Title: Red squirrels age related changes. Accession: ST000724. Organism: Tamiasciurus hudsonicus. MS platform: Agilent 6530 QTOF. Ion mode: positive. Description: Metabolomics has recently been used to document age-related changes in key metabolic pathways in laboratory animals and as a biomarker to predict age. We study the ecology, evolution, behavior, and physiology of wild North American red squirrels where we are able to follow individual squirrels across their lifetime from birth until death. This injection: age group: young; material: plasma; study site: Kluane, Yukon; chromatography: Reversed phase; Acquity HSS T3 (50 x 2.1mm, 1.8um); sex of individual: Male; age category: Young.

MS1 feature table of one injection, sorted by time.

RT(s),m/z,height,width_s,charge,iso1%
391,327.124,2.6e3,5,1,20
392,171.099,2.8e3,7,1,20
393,187.097,2.5e3,6,-,-
393,169.086,2.4e3,6,1,18
394,209.080,5.0e3,5,-,-
396,388.219,3.0e3,4,-,-
397,233.093,2.4e3,5,-,-
400,107.047,4.0e3,4,-,-
400,189.053,4.1e3,5,-,-
405,369.131,7.6e3,5,1,25
405,364.178,4.5e3,5,-,-
405,311.128,2.7e3,6,1,28
405,285.149,2.3e3,6,-,-
405,329.140,5.9e3,6,1,22
406,283.135,2.7e3,4,-,-
408,139.112,1.0e4,5,1,12
410,266.138,3.3e3,5,-,-
415,183.064,7.6e3,5,-,-
415,143.071,2.6e3,3,-,-
416,273.182,3.7e3,5,1,21
419,255.128,6.4e3,5,1,18
420,196.096,6.4e3,5,-,-
420,174.113,5.0e3,5,1,13
420,128.107,4.6e3,5,-,-
423,238.100,7.1e3,5,1,18
428,215.134,4.4e3,4,-,-
430,349.184,1.3e4,4,1,15
430,327.202,4.9e3,4,-,-
430,344.229,4.2e3,4,1,18
431,134.041,2.5e3,196,-,-
431,297.141,6.3e3,6,1,25
432,297.138,7.3e3,5,1,21
433,334.090,3.6e3,4,1,19
440,132.102,6.2e3,6,1,9
441,128.107,1.1e4,6,1,10
441,86.097,3.3e3,6,-,-
441,156.103,7.1e3,5,1,14
441,127.045,2.4e3,6,-,-
447,215.126,7.2e3,5,-,-
448,242.176,8.5e3,4,1,17
450,181.084,3.2e3,7,-,-
454,283.134,1.5e4,5,1,21
454,329.140,1.0e4,5,-,-
454,311.130,5.0e3,5,1,24
454,182.565,2.5e3,6,-,-
455,206.082,5.5e3,5,-,-
455,228.063,3.8e3,5,-,-
456,215.126,3.1e3,8,-,-
457,149.004,2.4e3,125,-,-
460,149.035,2.8e3,5,-,-
461,167.066,4.8e3,4,-,-
465,143.960,2.7e3,162,-,-
465,377.146,5.9e3,5,1,21
469,181.085,2.5e3,6,1,16
469,184.996,2.5e3,27,-,-
469,147.058,1.5e4,6,1,12
470,146.062,4.1e3,5,-,-
473,166.086,2.4e3,6,-,-
473,208.098,8.8e3,5,1,15
473,210.111,5.3e3,5,1,23
473,170.118,4.0e3,5,-,-
474,230.080,7.5e3,5,1,15
474,188.127,2.7e3,5,1,20
475,187.097,9.7e3,5,-,-
475,239.091,4.2e3,5,-,-
475,142.966,3.4e3,136,-,-
477,338.123,2.5e3,4,-,-
478,500.272,2.8e3,4,-,-
482,444.150,3.8e3,5,1,25
483,239.092,3.2e3,3,-,-
484,388.256,5.4e3,3,1,21
484,371.228,4.5e3,4,1,19
484,128.107,3.4e3,10,-,-
485,185.000,2.4e3,14,-,-
486,194.117,3.5e3,22,-,-
486,414.103,1.5e4,5,1,23
487,247.108,1.5e4,5,1,15
487,269.091,6.9e3,5,1,15
487,172.133,2.5e3,9,-,-
488,143.034,2.5e3,39,-,-
499,275.080,2.9e3,5,1,23
499,253.099,4.0e3,5,-,-
499,251.104,2.9e3,4,1,17
503,184.993,2.5e3,4,-,-
508,175.096,6.5e3,5,1,13
508,111.081,2.3e3,5,-,-
509,171.101,3.8e3,6,-,-
509,127.540,3.8e3,5,-,-
509,83.086,3.3e3,5,-,-
509,213.046,2.6e3,6,-,-
509,267.158,2.6e3,5,-,-
514,414.105,7.6e3,5,1,22
516,130.066,3.5e3,5,-,-
517,198.054,5.7e3,5,-,-
518,234.580,2.8e3,9,-,-
519,213.565,3.6e3,8,-,-
520,271.084,1.2e4,3,1,14
520,301.145,7.2e3,5,1,21
520,737.256,4.7e3,6,-,-
520,299.165,1.1e4,5,1,21
520,385.106,7.8e3,6,1,22
520,386.636,7.3e3,8,2,61
520,297.149,7.0e3,5,1,25
520,885.335,6.4e3,4,2,101
520,347.150,6.3e3,6,1,28
520,675.280,3.3e3,5,1,43
520,741.243,3.2e3,7,2,83
521,386.638,7.4e3,7,2,60
521,747.211,4.7e3,6,1,46
521,237.128,4.6e3,4,-,-
521,221.132,4.3e3,5,1,26
521,720.252,3.2e3,6,2,80
521,361.166,2.4e3,6,1,25
521,367.131,2.9e3,7,-,-
521,738.258,2.4e3,6,2,50
522,203.079,5.7e3,10,-,-
522,742.243,2.4e3,7,2,66
522,447.075,3.6e3,8,-,-
522,483.122,3.2e3,9,-,-
522,473.115,2.8e3,9,1,32
523,234.079,9.7e3,9,-,-
523,427.091,9.0e3,8,-,-
523,431.103,5.9e3,10,-,-
523,773.231,5.0e3,8,1,45
523,429.090,3.6e3,8,-,-
524,213.111,2.7e3,7,-,-
524,269.138,6.0e3,5,1,18
525,211.096,7.3e3,4,-,-
529,313.109,5.3e3,4,1,22
529,335.091,4.4e3,6,1,22
532,437.236,1.5e4,5,1,24
532,432.281,6.2e3,4,1,25
532,415.254,4.9e3,5,1,20
534,241.106,3.6e3,9,-,-
537,184.997,2.9e3,13,-,-
542,238.072,5.8e3,5,-,-
544,143.107,8.8e3,5,1,13
544,125.096,7.8e3,5,-,-
545,183.099,1.3e4,5,-,-
545,719.304,9.0e3,4,1,49
545,241.158,7.3e3,5,1,25
545,349.166,3.5e3,5,1,30
545,433.116,2.7e3,5,1,28
545,97.102,2.7e3,5,-,-
545,345.170,2.6e3,5,-,-
545,235.088,6.7e3,5,2,34
545,205.568,2.9e3,5,-,-
545,392.096,2.5e3,4,-,-
545,226.082,2.5e3,6,2,25
545,183.574,2.5e3,5,-,-
545,429.109,2.4e3,5,-,-
550,142.966,3.3e3,40,-,-
555,219.137,2.4e3,5,-,-
556,184.995,2.6e3,14,-,-
558,237.111,2.3e3,4,-,-
563,211.097,2.4e3,3,-,-
563,193.084,2.4e3,9,-,-
573,225.112,2.9e3,5,-,-
575,481.263,1.3e4,4,1,24
575,476.307,5.4e3,5,1,24
575,459.282,3.9e3,5,1,28
576,222.077,5.9e3,5,-,-
576,181.083,2.7e3,9,-,-
576,141.091,2.4e3,5,-,-
577,237.110,3.2e3,6,1,15
578,184.995,2.9e3,33,-,-
582,211.097,2.7e3,5,-,-
584,244.190,3.4e3,5,-,-
586,134.040,2.4e3,65,-,-
592,227.126,2.7e3,5,1,19
596,195.101,4.0e3,6,-,-
596,210.111,4.5e3,5,-,-
596,188.128,2.5e3,5,1,16
597,219.138,4.5e3,5,1,21
598,277.141,3.7e3,4,-,-
604,322.168,2.3e3,10,-,-
604,199.128,7.5e3,4,-,-
608,313.130,2.4e3,6,-,-
608,564.311,5.8e3,5,1,39
611,265.143,3.0e3,5,1,23
611,305.138,2.5e3,4,-,-
613,525.289,1.1e4,4,1,23
613,520.334,4.3e3,4,1,33
613,503.308,3.6e3,5,1,31
614,220.062,2.6e3,5,-,-
614,163.133,1.4e4,5,1,12
615,107.070,3.6e3,6,-,-
615,89.060,2.5e3,5,-,-
616,207.159,5.2e3,6,-,-
617,175.097,5.2e3,5,1,13
617,143.069,5.7e3,6,-,-
620,290.100,4.1e3,5,-,-
622,184.995,3.4e3,34,-,-
623,131.106,3.1e3,5,-,-
624,207.159,5.9e3,5,-,-
631,279.123,3.2e3,6,-,-
632,207.158,4.5e3,5,-,-
632,184.993,3.3e3,15,-,-
632,131.107,2.5e3,5,-,-
634,285.132,3.9e3,5,-,-
